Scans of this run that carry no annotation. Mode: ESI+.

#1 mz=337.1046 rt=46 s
• 202.104 (100%)
• 250.937 (74%)

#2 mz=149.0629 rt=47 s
• 105.034 (50%)
• 141.981 (6%)
• 149.062 (100%)

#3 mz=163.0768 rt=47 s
• 91.057 (22%)
• 105.037 (41%)
• 143.045 (9%)
• 163.078 (100%)

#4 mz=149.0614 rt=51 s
• 105.003 (3%)
• 105.030 (12%)
• 106.022 (3%)
• 107.020 (1%)
• 141.054 (4%)
• 149.061 (100%)

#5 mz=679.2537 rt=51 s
• 164.081 (2%)
• 301.212 (1%)
• 315.088 (1%)
• 337.106 (50%)
• 338.009 (2%)
• 338.046 (1%)
• 338.111 (12%)
• 339.027 (1%)
• 339.118 (4%)
• 364.217 (1%)
• 365.135 (100%)
• 366.003 (2%)
• 366.052 (1%)
• 366.080 (2%)
• 366.135 (12%)
• 367.139 (3%)
• 438.120 (1%)
• 635.306 (1%)

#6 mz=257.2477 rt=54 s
• 89.042 (52%)
• 121.101 (24%)
• 163.048 (56%)
• 163.077 (100%)
• 171.134 (48%)
• 174.128 (35%)
• 214.927 (21%)
• 215.175 (31%)
• 239.129 (48%)
• 241.020 (31%)
• 247.077 (27%)

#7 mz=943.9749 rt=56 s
• 213.898 (71%)
• 217.082 (43%)
• 338.110 (52%)
• 368.427 (17%)
• 454.977 (35%)
• 527.148 (57%)
• 621.845 (100%)
• 665.327 (52%)
• 678.862 (53%)
• 691.904 (55%)
• 737.071 (16%)
• 775.109 (24%)
• 839.205 (37%)
• 882.968 (43%)
• 902.016 (60%)
• 936.878 (19%)
• 941.122 (23%)

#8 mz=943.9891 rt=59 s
• 127.101 (6%)
• 267.127 (7%)
• 269.325 (2%)
• 339.234 (4%)
• 374.289 (2%)
• 574.934 (3%)
• 599.386 (4%)
• 602.149 (4%)
• 609.232 (4%)
• 661.346 (5%)
• 664.361 (6%)
• 826.976 (5%)
• 881.997 (4%)
• 903.976 (1%)
• 924.417 (2%)
• 942.050 (4%)
• 943.987 (100%)

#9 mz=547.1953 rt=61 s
• 89.121 (2%)
• 144.181 (1%)
• 164.081 (1%)
• 177.151 (2%)
• 233.078 (18%)
• 238.984 (2%)
• 270.018 (1%)
• 300.227 (2%)
• 337.023 (4%)
• 337.102 (100%)
• 338.108 (25%)
• 338.173 (1%)
• 339.053 (2%)
• 339.121 (4%)
• 339.202 (2%)
• 339.241 (2%)
• 367.148 (2%)
• 474.978 (1%)

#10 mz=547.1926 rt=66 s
• 129.855 (1%)
• 167.899 (2%)
• 233.044 (2%)
• 233.076 (33%)
• 234.085 (5%)
• 236.067 (2%)
• 283.006 (2%)
• 283.027 (3%)
• 299.091 (2%)
• 335.986 (2%)
• 336.732 (3%)
• 337.104 (100%)
• 338.111 (34%)
• 339.118 (2%)
• 436.093 (4%)
• 544.173 (3%)

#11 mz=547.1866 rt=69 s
• 163.056 (3%)
• 233.079 (15%)
• 234.078 (2%)
• 282.982 (2%)
• 283.026 (2%)
• 289.054 (2%)
• 308.239 (2%)
• 336.956 (2%)
• 337.039 (14%)
• 337.103 (100%)
• 337.958 (2%)
• 338.028 (3%)
• 338.089 (11%)
• 338.113 (19%)
• 339.090 (4%)
• 365.136 (2%)
• 407.026 (2%)
• 545.252 (3%)

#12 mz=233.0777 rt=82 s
• 232.920 (11%)
• 232.977 (16%)
• 233.042 (38%)
• 233.082 (100%)

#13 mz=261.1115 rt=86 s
• 245.108 (100%)
• 245.235 (26%)

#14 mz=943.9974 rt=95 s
• 233.079 (86%)
• 337.110 (54%)
• 426.461 (56%)
• 455.235 (31%)
• 525.918 (47%)
• 550.643 (24%)
• 580.389 (29%)
• 633.308 (47%)
• 658.971 (56%)
• 666.367 (41%)
• 667.568 (31%)
• 804.529 (36%)
• 901.986 (100%)
• 922.057 (51%)

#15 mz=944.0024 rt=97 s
• 210.758 (36%)
• 348.166 (36%)
• 351.023 (28%)
• 362.884 (36%)
• 537.029 (100%)
• 663.368 (36%)
• 790.015 (60%)
• 854.841 (36%)
• 896.648 (51%)
• 897.497 (34%)
• 900.641 (60%)
• 940.919 (89%)

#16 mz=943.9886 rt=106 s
• 112.841 (3%)
• 166.815 (5%)
• 229.921 (11%)
• 233.227 (4%)
• 337.184 (16%)
• 399.930 (12%)
• 661.064 (10%)
• 677.997 (12%)
• 847.906 (9%)
• 935.958 (7%)
• 940.945 (11%)
• 943.999 (100%)

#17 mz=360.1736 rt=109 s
• 105.037 (10%)
• 121.028 (15%)
• 148.985 (4%)
• 163.077 (100%)
• 163.183 (6%)
• 164.059 (13%)
• 164.080 (11%)
• 300.903 (4%)

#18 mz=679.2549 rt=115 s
• 323.067 (3%)
• 337.105 (51%)
• 338.052 (2%)
• 338.111 (17%)
• 339.118 (4%)
• 339.217 (3%)
• 363.179 (3%)
• 365.006 (4%)
• 365.135 (100%)
• 366.058 (3%)
• 366.089 (5%)
• 366.143 (32%)
• 367.138 (6%)
• 399.119 (3%)
• 410.133 (2%)
• 483.115 (3%)
• 597.964 (2%)
• 619.346 (2%)

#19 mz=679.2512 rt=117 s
• 101.864 (1%)
• 149.065 (2%)
• 233.070 (1%)
• 243.103 (1%)
• 336.980 (4%)
• 337.025 (3%)
• 337.106 (59%)
• 338.079 (3%)
• 338.112 (15%)
• 339.111 (4%)
• 353.175 (1%)
• 365.044 (2%)
• 365.138 (100%)
• 366.032 (1%)
• 366.132 (15%)
• 367.131 (2%)
• 367.931 (1%)
• 368.159 (2%)

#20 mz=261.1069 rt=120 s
• 217.076 (100%)

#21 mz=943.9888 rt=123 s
• 106.028 (6%)
• 273.153 (3%)
• 327.196 (8%)
• 342.917 (9%)
• 391.152 (7%)
• 424.397 (13%)
• 454.894 (9%)
• 499.960 (3%)
• 545.963 (5%)
• 559.278 (10%)
• 583.948 (2%)
• 619.514 (3%)
• 623.837 (2%)
• 657.947 (7%)
• 663.354 (4%)
• 699.751 (3%)
• 733.649 (5%)
• 943.993 (100%)

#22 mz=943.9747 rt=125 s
• 95.004 (9%)
• 337.093 (4%)
• 368.423 (3%)
• 447.209 (3%)
• 545.669 (4%)
• 581.199 (4%)
• 627.501 (4%)
• 657.973 (6%)
• 662.965 (4%)
• 663.286 (8%)
• 663.374 (5%)
• 793.674 (5%)
• 835.001 (4%)
• 842.203 (3%)
• 940.112 (6%)
• 941.433 (3%)
• 941.985 (9%)
• 943.983 (100%)

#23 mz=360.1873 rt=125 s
• 105.021 (5%)
• 163.076 (100%)
• 164.080 (22%)
• 213.983 (9%)
• 302.210 (20%)
• 313.228 (16%)
• 344.142 (18%)

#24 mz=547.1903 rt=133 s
• 179.829 (2%)
• 197.012 (1%)
• 233.076 (14%)
• 234.086 (4%)
• 235.100 (1%)
• 315.060 (2%)
• 333.334 (2%)
• 336.860 (1%)
• 337.005 (4%)
• 337.106 (100%)
• 338.068 (3%)
• 338.103 (16%)
• 339.117 (3%)
• 339.208 (2%)
• 340.868 (1%)
• 365.122 (2%)
• 409.036 (2%)
• 469.158 (1%)

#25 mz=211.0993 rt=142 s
• 96.969 (10%)
• 105.032 (39%)
• 140.091 (17%)
• 149.059 (100%)
• 150.062 (12%)
• 194.081 (7%)
• 203.857 (6%)

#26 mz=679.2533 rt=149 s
• 145.029 (1%)
• 233.085 (1%)
• 329.747 (1%)
• 337.106 (62%)
• 337.278 (1%)
• 338.109 (21%)
• 338.167 (1%)
• 339.041 (1%)
• 339.110 (7%)
• 355.180 (1%)
• 365.137 (100%)
• 366.088 (3%)
• 366.138 (22%)
• 367.139 (4%)
• 372.052 (1%)
• 453.232 (1%)
• 519.100 (1%)
• 523.297 (1%)

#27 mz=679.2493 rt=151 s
• 243.102 (3%)
• 337.025 (2%)
• 337.104 (41%)
• 338.037 (2%)
• 338.105 (7%)
• 339.078 (2%)
• 339.108 (3%)
• 364.852 (1%)
• 365.136 (100%)
• 366.080 (2%)
• 366.137 (18%)
• 367.151 (1%)
• 401.074 (1%)
• 512.179 (1%)

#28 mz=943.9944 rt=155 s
• 311.007 (11%)
• 409.030 (12%)
• 467.151 (16%)
• 474.940 (15%)
• 484.915 (7%)
• 565.966 (10%)
• 627.230 (12%)
• 663.193 (7%)
• 664.357 (8%)
• 666.369 (9%)
• 668.752 (9%)
• 677.908 (8%)
• 732.138 (8%)
• 737.452 (8%)
• 829.184 (8%)
• 941.454 (7%)
• 941.520 (13%)
• 943.995 (100%)

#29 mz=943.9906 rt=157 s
• 228.070 (9%)
• 293.063 (4%)
• 368.916 (8%)
• 435.070 (12%)
• 455.295 (7%)
• 466.762 (5%)
• 491.153 (8%)
• 579.134 (4%)
• 590.012 (11%)
• 599.001 (4%)
• 621.903 (9%)
• 641.566 (4%)
• 646.083 (9%)
• 657.218 (7%)
• 780.372 (4%)
• 802.967 (5%)
• 943.982 (100%)

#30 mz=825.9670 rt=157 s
• 199.056 (24%)
• 245.862 (20%)
• 249.883 (16%)
• 302.913 (16%)
• 304.871 (19%)
• 336.878 (19%)
• 339.926 (16%)
• 411.938 (20%)
• 438.869 (17%)
• 448.972 (19%)
• 467.902 (19%)
• 481.162 (16%)
• 512.028 (19%)
• 541.118 (16%)
• 569.212 (17%)
• 597.942 (20%)
• 693.917 (24%)
• 825.965 (100%)

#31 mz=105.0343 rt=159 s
• 105.011 (27%)
• 105.035 (100%)

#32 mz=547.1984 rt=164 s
• 163.068 (1%)
• 178.994 (1%)
• 208.929 (1%)
• 233.077 (25%)
• 258.052 (1%)
• 329.221 (1%)
• 336.995 (4%)
• 337.109 (100%)
• 337.995 (1%)
• 338.108 (16%)
• 339.076 (1%)
• 339.118 (4%)
• 339.907 (1%)
• 355.061 (2%)
• 365.041 (1%)
• 409.037 (2%)
• 508.996 (1%)

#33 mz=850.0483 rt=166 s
• 173.995 (20%)
• 225.935 (22%)
• 271.028 (17%)
• 317.923 (17%)
• 318.920 (16%)
• 394.075 (18%)
• 451.932 (20%)
• 534.303 (16%)
• 536.250 (18%)
• 566.945 (15%)
• 586.984 (19%)
• 615.938 (18%)
• 638.349 (18%)
• 675.980 (16%)
• 696.002 (16%)
• 807.869 (18%)
• 807.988 (96%)
• 850.049 (100%)

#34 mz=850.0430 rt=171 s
• 193.961 (19%)
• 231.054 (10%)
• 245.933 (10%)
• 254.951 (10%)
• 275.925 (14%)
• 318.218 (10%)
• 320.928 (10%)
• 444.966 (10%)
• 455.147 (13%)
• 471.950 (11%)
• 509.275 (10%)
• 551.069 (12%)
• 635.864 (15%)
• 638.101 (10%)
• 808.005 (100%)
• 808.967 (14%)
• 809.011 (28%)
• 850.034 (27%)

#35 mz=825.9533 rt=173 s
• 191.974 (66%)
• 238.950 (72%)
• 315.137 (49%)
• 336.949 (57%)
• 337.118 (60%)
• 338.903 (59%)
• 339.116 (77%)
• 357.240 (59%)
• 469.873 (48%)
• 469.923 (100%)
• 511.077 (65%)
• 539.230 (54%)
• 541.198 (64%)
• 581.812 (48%)
• 651.324 (58%)
• 693.880 (49%)
• 693.960 (70%)
• 737.362 (70%)

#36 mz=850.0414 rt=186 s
• 221.945 (14%)
• 227.888 (17%)
• 247.926 (18%)
• 299.900 (11%)
• 337.105 (12%)
• 339.957 (11%)
• 365.140 (22%)
• 375.219 (15%)
• 431.925 (14%)
• 563.796 (11%)
• 563.970 (15%)
• 584.968 (23%)
• 675.996 (15%)
• 803.295 (13%)
• 807.904 (13%)
• 808.000 (100%)
• 809.010 (28%)
• 850.053 (78%)

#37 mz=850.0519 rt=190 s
• 155.982 (14%)
• 193.913 (15%)
• 227.916 (15%)
• 233.079 (13%)
• 258.946 (13%)
• 365.112 (14%)
• 391.066 (13%)
• 500.984 (12%)
• 511.166 (12%)
• 531.015 (14%)
• 537.371 (13%)
• 675.952 (13%)
• 807.620 (13%)
• 807.790 (13%)
• 807.856 (28%)
• 808.004 (100%)
• 809.005 (28%)
• 850.060 (35%)

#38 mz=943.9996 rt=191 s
• 101.012 (25%)
• 338.102 (47%)
• 363.045 (72%)
• 373.082 (62%)
• 391.093 (47%)
• 411.034 (68%)
• 456.885 (58%)
• 497.923 (44%)
• 503.962 (39%)
• 538.994 (69%)
• 621.854 (49%)
• 635.328 (53%)
• 666.370 (100%)
• 789.953 (57%)
• 830.551 (25%)
• 922.017 (61%)
• 941.409 (51%)

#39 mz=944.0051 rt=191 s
• 215.060 (81%)
• 363.906 (34%)
• 434.032 (47%)
• 458.114 (68%)
• 479.057 (94%)
• 556.205 (57%)
• 613.545 (23%)
• 625.272 (47%)
• 629.012 (100%)
• 649.297 (98%)
• 663.268 (70%)
• 735.298 (64%)
• 778.610 (36%)
• 910.712 (81%)
• 911.225 (32%)
• 926.208 (36%)
• 931.964 (43%)

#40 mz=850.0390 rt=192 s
• 175.991 (15%)
• 233.060 (11%)
• 233.079 (13%)
• 321.202 (13%)
• 471.977 (12%)
• 543.921 (13%)
• 563.975 (17%)
• 567.176 (14%)
• 570.234 (13%)
• 675.911 (30%)
• 675.963 (17%)
• 774.332 (15%)
• 807.690 (12%)
• 807.771 (13%)
• 808.002 (100%)
• 809.030 (15%)
• 809.712 (20%)
• 847.934 (12%)

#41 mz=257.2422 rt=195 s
• 85.101 (100%)
• 158.935 (67%)
• 167.148 (94%)
• 211.998 (55%)
• 239.183 (82%)

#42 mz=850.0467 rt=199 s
• 227.916 (19%)
• 246.928 (15%)
• 268.927 (18%)
• 291.930 (17%)
• 295.203 (21%)
• 337.113 (23%)
• 377.071 (19%)
• 411.933 (23%)
• 449.956 (16%)
• 468.264 (17%)
• 479.992 (16%)
• 503.021 (16%)
• 551.963 (27%)
• 565.338 (23%)
• 807.931 (26%)
• 807.989 (100%)
• 808.960 (18%)
• 850.038 (28%)

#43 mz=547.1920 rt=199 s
• 233.029 (1%)
• 233.076 (12%)
• 241.140 (2%)
• 277.078 (1%)
• 313.204 (1%)
• 336.982 (3%)
• 337.105 (100%)
• 338.049 (2%)
• 338.114 (23%)
• 339.082 (1%)
• 354.241 (1%)
• 432.153 (1%)
• 545.288 (1%)

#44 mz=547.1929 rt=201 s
• 105.035 (1%)
• 163.038 (1%)
• 233.077 (18%)
• 234.083 (3%)
• 273.050 (2%)
• 329.194 (2%)
• 337.020 (2%)
• 337.106 (100%)
• 338.103 (10%)
• 339.101 (3%)
• 339.135 (2%)
• 389.072 (1%)
• 407.064 (1%)
• 435.141 (1%)
• 445.071 (1%)
• 467.939 (1%)

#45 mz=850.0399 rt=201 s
• 246.928 (29%)
• 292.121 (30%)
• 320.209 (34%)
• 337.106 (29%)
• 349.991 (33%)
• 359.939 (31%)
• 401.217 (25%)
• 431.914 (33%)
• 431.939 (25%)
• 449.945 (25%)
• 454.917 (24%)
• 543.964 (28%)
• 576.280 (26%)
• 636.351 (33%)
• 677.913 (25%)
• 807.987 (100%)
• 809.024 (55%)
• 850.041 (86%)

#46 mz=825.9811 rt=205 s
• 230.057 (53%)
• 243.885 (39%)
• 247.898 (42%)
• 264.849 (53%)
• 266.892 (53%)
• 301.037 (49%)
• 339.900 (61%)
• 358.891 (48%)
• 377.859 (53%)
• 391.090 (40%)
• 408.883 (40%)
• 449.843 (38%)
• 485.160 (40%)
• 545.003 (38%)
• 581.925 (99%)
• 581.983 (46%)
• 666.952 (42%)
• 693.914 (100%)

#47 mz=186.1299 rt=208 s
• 127.071 (33%)
• 145.952 (15%)
• 162.007 (21%)
• 163.055 (35%)
• 163.088 (19%)
• 163.112 (100%)
• 166.029 (8%)
• 179.933 (26%)

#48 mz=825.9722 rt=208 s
• 205.976 (15%)
• 234.921 (17%)
• 245.062 (10%)
• 264.026 (12%)
• 266.876 (11%)
• 337.100 (29%)
• 348.992 (18%)
• 365.144 (14%)
• 391.940 (13%)
• 411.946 (9%)
• 581.918 (13%)
• 583.934 (20%)
• 601.945 (12%)
• 638.345 (21%)
• 693.894 (10%)
• 693.948 (11%)
• 701.232 (15%)
• 825.960 (100%)

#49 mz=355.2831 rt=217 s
• 163.069 (14%)
• 218.080 (12%)
• 222.070 (7%)
• 223.068 (15%)
• 278.982 (13%)
• 285.168 (12%)
• 321.249 (11%)
• 335.267 (11%)
• 341.280 (10%)
• 353.179 (9%)
• 353.219 (8%)
• 355.285 (100%)

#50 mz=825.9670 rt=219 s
• 173.993 (87%)
• 245.894 (35%)
• 263.905 (100%)
• 266.861 (52%)
• 300.003 (36%)
• 315.892 (38%)
• 357.902 (95%)
• 368.946 (46%)
• 436.903 (35%)
• 449.260 (40%)
• 465.947 (45%)
• 507.983 (37%)
• 515.206 (35%)
• 561.952 (35%)
• 565.949 (50%)
• 693.935 (65%)
• 821.957 (51%)
• 822.990 (36%)

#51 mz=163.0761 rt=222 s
• 105.034 (19%)
• 127.089 (11%)
• 145.111 (5%)
• 163.078 (100%)

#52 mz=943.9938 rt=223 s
• 310.054 (7%)
• 337.099 (8%)
• 337.208 (8%)
• 391.099 (9%)
• 433.929 (9%)
• 457.178 (7%)
• 478.330 (7%)
• 493.051 (6%)
• 609.304 (7%)
• 651.207 (6%)
• 663.359 (9%)
• 664.392 (9%)
• 677.948 (7%)
• 689.017 (8%)
• 745.143 (11%)
• 770.001 (11%)
• 787.678 (8%)
• 943.993 (100%)

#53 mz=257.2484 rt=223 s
• 89.063 (67%)
• 95.091 (100%)
• 111.084 (72%)
• 119.005 (58%)
• 160.999 (45%)
• 163.070 (52%)
• 223.123 (22%)
• 239.156 (60%)
• 242.015 (27%)

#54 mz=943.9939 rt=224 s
• 123.057 (15%)
• 330.246 (5%)
• 331.065 (7%)
• 408.012 (16%)
• 409.961 (6%)
• 464.843 (6%)
• 486.976 (8%)
• 582.664 (11%)
• 631.298 (7%)
• 635.313 (7%)
• 659.279 (8%)
• 664.381 (9%)
• 733.922 (6%)
• 825.380 (8%)
• 901.981 (10%)
• 906.747 (6%)
• 910.364 (10%)
• 943.987 (100%)

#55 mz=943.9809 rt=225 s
• 329.975 (7%)
• 337.121 (14%)
• 337.216 (10%)
• 347.935 (15%)
• 353.112 (13%)
• 366.147 (5%)
• 391.080 (8%)
• 430.960 (5%)
• 445.318 (11%)
• 511.126 (9%)
• 527.197 (7%)
• 545.965 (11%)
• 565.984 (6%)
• 631.185 (11%)
• 657.940 (11%)
• 663.272 (6%)
• 665.295 (11%)
• 943.990 (100%)

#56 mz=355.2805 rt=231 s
• 105.025 (9%)
• 333.184 (7%)
• 347.055 (8%)
• 353.230 (5%)
• 355.285 (100%)

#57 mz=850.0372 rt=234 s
• 149.063 (15%)
• 196.018 (16%)
• 210.909 (21%)
• 233.057 (14%)
• 248.913 (15%)
• 254.977 (15%)
• 353.061 (17%)
• 411.943 (19%)
• 566.163 (17%)
• 571.248 (16%)
• 642.359 (20%)
• 655.984 (22%)
• 675.957 (22%)
• 675.991 (17%)
• 693.957 (16%)
• 807.894 (17%)
• 807.991 (100%)
• 809.000 (20%)

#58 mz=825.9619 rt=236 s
• 243.883 (14%)
• 243.894 (17%)
• 249.024 (14%)
• 261.904 (14%)
• 263.902 (22%)
• 264.892 (15%)
• 265.888 (14%)
• 266.885 (20%)
• 267.883 (19%)
• 342.901 (17%)
• 364.978 (25%)
• 365.131 (15%)
• 385.891 (14%)
• 415.963 (18%)
• 469.908 (20%)
• 581.905 (20%)
• 693.944 (25%)
• 825.969 (100%)

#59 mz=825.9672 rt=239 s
• 218.980 (48%)
• 230.906 (73%)
• 245.898 (54%)
• 249.998 (53%)
• 263.913 (53%)
• 274.923 (50%)
• 331.906 (60%)
• 337.109 (52%)
• 337.907 (53%)
• 339.178 (47%)
• 357.867 (53%)
• 440.205 (76%)
• 486.269 (61%)
• 584.955 (59%)
• 691.003 (100%)
• 693.902 (57%)
• 693.949 (99%)
• 746.961 (51%)

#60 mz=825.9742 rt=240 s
• 236.942 (13%)
• 245.094 (8%)
• 250.939 (13%)
• 261.135 (8%)
• 281.928 (11%)
• 337.871 (8%)
• 357.891 (8%)
• 365.149 (8%)
• 509.250 (8%)
• 531.248 (10%)
• 547.143 (10%)
• 553.156 (8%)
• 583.942 (15%)
• 587.177 (9%)
• 616.327 (9%)
• 693.936 (13%)
• 823.997 (11%)
• 825.968 (100%)

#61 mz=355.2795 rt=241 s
• 183.103 (100%)
• 315.171 (23%)
• 329.179 (48%)
• 353.243 (79%)

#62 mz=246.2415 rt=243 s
• 106.085 (9%)
• 185.038 (12%)
• 203.024 (13%)
• 243.120 (9%)
• 246.240 (100%)

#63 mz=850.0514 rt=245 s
• 175.967 (28%)
• 224.977 (33%)
• 227.922 (21%)
• 313.219 (27%)
• 319.929 (31%)
• 326.975 (27%)
• 366.123 (40%)
• 391.936 (22%)
• 448.910 (27%)
• 462.012 (23%)
• 523.947 (34%)
• 655.959 (26%)
• 675.962 (37%)
• 807.913 (35%)
• 807.969 (100%)
• 808.019 (92%)
• 809.025 (44%)
• 850.064 (82%)

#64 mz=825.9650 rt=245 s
• 177.099 (20%)
• 236.908 (19%)
• 269.946 (23%)
• 274.916 (25%)
• 279.921 (28%)
• 330.942 (21%)
• 337.114 (26%)
• 341.204 (26%)
• 378.890 (23%)
• 391.077 (34%)
• 449.912 (19%)
• 454.927 (20%)
• 470.900 (19%)
• 580.976 (27%)
• 695.959 (21%)
• 774.041 (21%)
• 821.921 (20%)
• 825.958 (100%)

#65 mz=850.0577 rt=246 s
• 173.985 (24%)
• 227.921 (12%)
• 247.009 (14%)
• 250.048 (13%)
• 299.891 (13%)
• 321.935 (15%)
• 365.136 (15%)
• 391.943 (13%)
• 431.960 (13%)
• 523.885 (12%)
• 565.963 (17%)
• 630.992 (12%)
• 675.983 (20%)
• 748.272 (12%)
• 807.823 (13%)
• 807.878 (27%)
• 808.011 (100%)
• 808.963 (14%)

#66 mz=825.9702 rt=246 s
• 133.089 (36%)
• 210.919 (35%)
• 226.889 (34%)
• 229.918 (32%)
• 285.061 (26%)
• 321.920 (35%)
• 337.099 (23%)
• 337.126 (27%)
• 376.953 (35%)
• 391.907 (24%)
• 433.945 (36%)
• 471.838 (29%)
• 693.907 (23%)
• 693.947 (31%)
• 694.929 (31%)
• 695.926 (30%)
• 781.058 (39%)
• 825.974 (100%)

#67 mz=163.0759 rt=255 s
• 105.005 (9%)
• 105.031 (51%)
• 106.038 (11%)
• 115.981 (7%)
• 163.079 (100%)

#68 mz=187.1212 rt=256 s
• 99.113 (4%)
• 152.854 (4%)
• 163.055 (6%)
• 163.105 (10%)
• 169.090 (12%)
• 187.125 (100%)

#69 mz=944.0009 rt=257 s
• 148.908 (2%)
• 160.989 (15%)
• 254.987 (7%)
• 381.228 (10%)
• 391.029 (8%)
• 392.005 (7%)
• 407.061 (9%)
• 431.239 (7%)
• 437.901 (10%)
• 452.143 (6%)
• 597.243 (5%)
• 600.200 (9%)
• 601.123 (7%)
• 617.447 (11%)
• 661.102 (6%)
• 665.377 (7%)
• 880.985 (10%)
• 943.992 (100%)

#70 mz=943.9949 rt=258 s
• 275.048 (8%)
• 320.736 (17%)
• 337.220 (9%)
• 339.209 (8%)
• 357.241 (19%)
• 359.698 (11%)
• 360.903 (5%)
• 468.977 (9%)
• 513.233 (3%)
• 513.276 (4%)
• 567.035 (13%)
• 662.199 (7%)
• 663.307 (7%)
• 673.178 (15%)
• 766.465 (5%)
• 767.368 (19%)
• 896.982 (7%)
• 943.985 (100%)

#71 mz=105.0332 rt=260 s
• 105.035 (100%)
• 105.075 (19%)
• 105.269 (4%)

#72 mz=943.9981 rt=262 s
• 247.134 (9%)
• 289.136 (14%)
• 291.721 (5%)
• 419.083 (14%)
• 520.833 (10%)
• 527.365 (13%)
• 553.946 (12%)
• 563.963 (9%)
• 615.060 (9%)
• 627.097 (11%)
• 663.312 (8%)
• 677.962 (12%)
• 854.006 (13%)
• 883.361 (9%)
• 943.993 (100%)

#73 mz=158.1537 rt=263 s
• 102.092 (23%)
• 141.097 (24%)
• 158.151 (100%)

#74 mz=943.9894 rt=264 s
• 107.051 (7%)
• 227.107 (7%)
• 305.020 (6%)
• 330.190 (8%)
• 337.116 (10%)
• 362.982 (7%)
• 365.117 (7%)
• 391.035 (8%)
• 407.078 (9%)
• 424.971 (9%)
• 436.107 (7%)
• 521.037 (7%)
• 573.081 (10%)
• 595.066 (7%)
• 619.304 (8%)
• 633.316 (7%)
• 657.076 (9%)
• 943.980 (100%)

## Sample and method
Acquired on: maXis
Sample: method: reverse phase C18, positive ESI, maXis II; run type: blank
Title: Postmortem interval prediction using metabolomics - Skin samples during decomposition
